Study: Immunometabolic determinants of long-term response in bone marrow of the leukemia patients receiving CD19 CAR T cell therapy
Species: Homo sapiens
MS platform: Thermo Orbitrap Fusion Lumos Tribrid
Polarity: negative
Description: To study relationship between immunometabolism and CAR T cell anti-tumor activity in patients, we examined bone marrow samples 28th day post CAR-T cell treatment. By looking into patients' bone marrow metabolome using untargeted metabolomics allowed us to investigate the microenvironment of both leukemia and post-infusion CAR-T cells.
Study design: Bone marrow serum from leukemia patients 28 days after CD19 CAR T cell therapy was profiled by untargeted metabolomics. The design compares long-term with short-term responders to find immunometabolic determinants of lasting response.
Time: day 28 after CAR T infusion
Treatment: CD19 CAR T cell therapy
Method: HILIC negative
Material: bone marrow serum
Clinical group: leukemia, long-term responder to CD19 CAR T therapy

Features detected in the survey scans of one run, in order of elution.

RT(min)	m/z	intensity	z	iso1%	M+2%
8.08	358.892	7.0e4	-	-	-
8.08	248.960	7.0e4	-	-	-
8.09	358.946	2.1e5	1	15	17
8.09	314.928	1.7e5	1	18	24
8.09	276.943	1.6e5	-	-	-
8.09	440.950	1.0e5	1	15	29
8.09	336.910	9.2e4	-	-	-
8.09	336.964	8.5e4	-	-	-
8.09	252.979	8.0e4	-	-	-
8.09	653.171	8.5e4	1	32	-
8.10	315.090	5.5e5	2	27	-
8.10	631.189	2.4e5	1	26	10
8.12	74.025	7.8e5	-	-	-
8.13	173.093	4.0e5	1	7	-
8.13	282.057	3.5e5	1	8	-
8.13	364.060	2.1e5	1	13	-
8.13	446.064	1.2e5	-	-	-
8.14	176.010	2.9e5	1	6	31
8.14	423.098	1.9e5	1	14	-
8.14	214.033	1.0e5	-	-	-
8.14	314.134	9.6e4	-	-	-
8.15	203.029	8.5e5	1	4	-
8.15	341.094	4.6e5	1	11	-
8.15	400.132	4.6e5	1	13	-
8.15	482.135	1.9e5	1	17	-
8.15	541.172	1.1e5	-	-	-
8.15	317.050	8.6e4	-	-	-
8.16	119.054	8.2e5	1	2	-
8.16	257.087	5.4e5	1	10	-
8.16	287.010	4.2e5	-	-	-
8.16	311.666	2.8e5	2	32	-
8.16	398.127	1.7e5	-	-	-
8.16	196.028	1.1e5	-	-	-
8.16	198.050	9.8e4	-	-	-
8.16	624.340	8.0e4	1	30	-
8.17	298.114	2.7e5	1	15	-
8.17	369.994	2.6e5	1	18	12
8.17	334.063	2.6e5	1	12	8
8.17	267.110	1.8e5	-	-	-
8.17	351.983	1.7e5	1	18	13
8.17	256.086	1.5e5	-	-	-
8.17	316.053	1.2e5	-	-	-
8.17	116.047	1.0e5	-	-	-
8.17	72.009	8.2e4	-	-	-
8.17	266.087	1.1e5	-	-	-
8.17	491.135	8.0e4	-	-	-
8.18	268.091	1.1e6	1	8	-
8.18	277.092	2.6e5	-	-	-
8.18	409.132	2.3e5	1	13	-
8.18	418.132	1.6e5	-	-	-
8.18	326.050	7.1e4	-	-	-
8.19	209.054	6.9e5	1	7	-
8.19	350.095	2.1e5	-	-	-
8.19	291.058	1.8e5	-	-	-
8.19	432.098	1.1e5	-	-	-
8.19	359.095	9.0e4	-	-	-
8.19	373.061	8.5e4	-	-	-
8.20	163.025	1.4e5	-	-	-
8.21	74.025	1.0e6	-	-	-
8.21	165.019	3.8e5	1	7	-
8.21	230.065	1.2e5	-	-	-
8.23	73.030	5.9e5	-	-	-
8.23	132.067	1.3e5	-	-	-
8.25	341.109	1.5e5	-	-	-
8.25	236.953	1.4e5	-	-	-
8.25	314.928	1.4e5	-	-	-
8.25	358.946	1.1e5	-	-	-
8.25	276.943	1.0e5	-	-	-
8.25	377.086	6.8e4	-	-	-
8.25	336.910	6.8e4	-	-	-
8.26	498.257	3.1e5	1	23	-
8.26	215.115	1.4e5	-	-	-
8.26	520.239	1.1e5	-	-	-
8.27	245.043	4.4e5	1	7	-
8.27	215.033	3.3e5	-	-	-
8.27	215.065	1.9e5	-	-	-
8.28	156.028	1.1e6	1	4	-
8.28	182.032	3.9e5	1	5	-
8.28	320.034	3.5e5	1	8	-
8.28	311.169	2.1e5	-	-	-
8.28	238.031	1.7e5	-	-	-
8.28	325.184	1.5e5	1	20	-
8.28	171.039	1.1e5	-	-	-
8.28	77.055	7.8e4	-	-	-
8.29	196.994	8.8e5	-	-	-
8.29	121.044	7.7e5	-	-	-
8.29	305.023	4.2e5	1	10	-
8.29	303.005	3.3e5	1	12	-
8.29	173.957	3.3e5	1	14	-
8.29	247.990	2.7e5	-	-	-
8.29	402.037	2.7e5	1	13	-
8.29	387.026	2.6e5	1	11	-
8.29	129.056	2.3e5	-	-	-
8.29	154.966	2.1e5	-	-	-
8.29	194.906	2.0e5	-	-	-
8.29	242.984	1.4e5	-	-	-
8.29	293.114	1.3e5	-	-	-
8.29	221.031	1.3e5	-	-	-
8.29	166.984	1.2e5	-	-	-
8.29	264.998	7.8e4	-	-	-
8.29	315.096	7.0e4	-	-	-
8.30	145.014	9.3e5	1	6	-
8.30	154.947	8.4e5	-	-	-
8.30	101.024	7.0e5	1	7	-
8.30	351.111	4.7e5	2	39	-
8.30	250.982	3.6e5	-	-	-
8.30	232.979	3.2e5	-	-	-
8.30	256.991	2.2e5	-	-	-
8.30	252.979	1.4e5	-	-	-
8.30	484.041	1.0e5	-	-	-
8.30	328.959	9.9e4	-	-	-
8.30	297.153	8.7e4	-	-	-
8.30	178.984	8.5e4	-	-	-
8.30	197.994	8.3e4	-	-	-
8.30	272.883	7.1e4	-	-	-
8.31	208.935	7.9e5	-	-	-
8.31	116.929	5.4e5	-	-	-
8.31	248.999	5.2e5	1	9	-
8.31	286.912	3.7e5	-	-	-
8.31	210.931	3.3e5	-	-	-
8.31	166.996	2.9e5	-	-	-
8.31	331.002	2.2e5	-	-	-
8.31	413.006	1.1e5	-	-	-
8.31	217.030	9.5e4	-	-	-
8.31	209.934	8.9e4	-	-	-
8.31	339.200	8.6e4	-	-	-
8.31	155.947	8.5e4	-	-	-
8.31	278.973	7.5e4	-	-	-
8.32	174.954	2.6e5	-	-	-
8.32	235.954	1.0e5	-	-	-
8.32	278.000	8.5e4	-	-	-
8.32	356.981	8.1e4	-	-	-
8.32	268.901	7.1e4	-	-	-
8.33	286.951	1.1e5	-	-	-
8.33	328.998	7.3e4	-	-	-
8.34	116.972	1.2e5	-	-	-
8.35	290.088	1.8e5	-	-	-
8.35	259.130	1.7e5	-	-	-
8.36	311.666	2.4e5	2	36	-
8.36	233.924	2.2e5	-	-	-
8.36	358.946	1.9e5	1	14	-
8.36	292.946	1.6e5	-	-	-
8.36	281.112	1.2e5	-	-	-
8.36	334.939	9.4e4	-	-	-
8.37	217.003	3.2e5	1	8	-
8.37	234.921	1.9e5	-	-	-
8.37	276.943	1.7e5	-	-	-
8.37	288.909	1.6e5	-	-	-
8.37	336.964	1.2e5	-	-	-
8.37	440.950	8.7e4	-	-	-
8.37	374.895	7.6e4	-	-	-
8.37	418.913	7.1e4	-	-	-
8.37	396.931	6.8e4	-	-	-
8.37	358.892	6.8e4	-	-	-
8.38	306.057	2.4e5	1	11	-
8.38	98.972	8.4e4	-	-	-
8.38	388.061	7.4e4	-	-	-
8.38	210.969	7.3e4	-	-	-
8.38	102.056	6.9e4	-	-	-
8.39	224.054	4.6e5	1	8	-
8.39	184.062	2.7e5	-	-	-
8.40	256.961	4.0e5	-	-	-
8.41	254.961	3.3e5	-	-	-
8.41	301.081	2.5e5	1	13	-
8.41	279.099	2.4e5	-	-	-
8.41	261.088	1.6e5	1	19	-
8.41	189.088	1.1e5	-	-	-
8.41	383.084	9.6e4	-	-	-
8.41	292.892	3.8e5	-	-	-
8.41	234.976	3.6e5	-	-	-
8.41	259.044	2.2e5	-	-	-
8.41	314.928	2.0e5	-	-	-
8.41	310.902	1.7e5	-	-	-
8.41	336.910	1.1e5	1	18	-
8.41	370.869	9.0e4	-	-	-
8.41	232.026	8.8e4	-	-	-
8.41	262.990	8.5e4	-	-	-
8.41	293.891	7.1e4	-	-	-
8.42	177.040	8.0e5	1	7	-
8.42	456.027	1.4e5	-	-	-
8.42	246.042	1.1e5	-	-	-
8.43	434.045	1.1e6	2	32	-
8.43	195.089	4.6e5	1	9	-
8.43	445.036	4.1e5	2	31	-
8.43	164.039	3.7e5	-	-	-
8.43	309.068	3.5e5	-	-	-
8.43	150.023	1.9e5	-	-	-
8.43	286.102	1.6e5	-	-	-
8.43	287.136	7.8e4	-	-	-
8.43	167.044	7.3e4	-	-	-
8.44	319.027	9.7e5	-	-	-
8.44	395.116	3.3e5	-	-	-
8.44	230.039	1.9e5	-	-	-
8.44	363.140	1.3e5	-	-	-
8.44	163.025	1.0e5	-	-	-
8.44	175.025	8.4e4	-	-	-
8.45	259.130	1.1e5	-	-	-
8.45	451.148	9.3e4	-	-	-
8.46	570.217	1.6e5	1	18	-
8.46	125.036	1.6e5	-	-	-
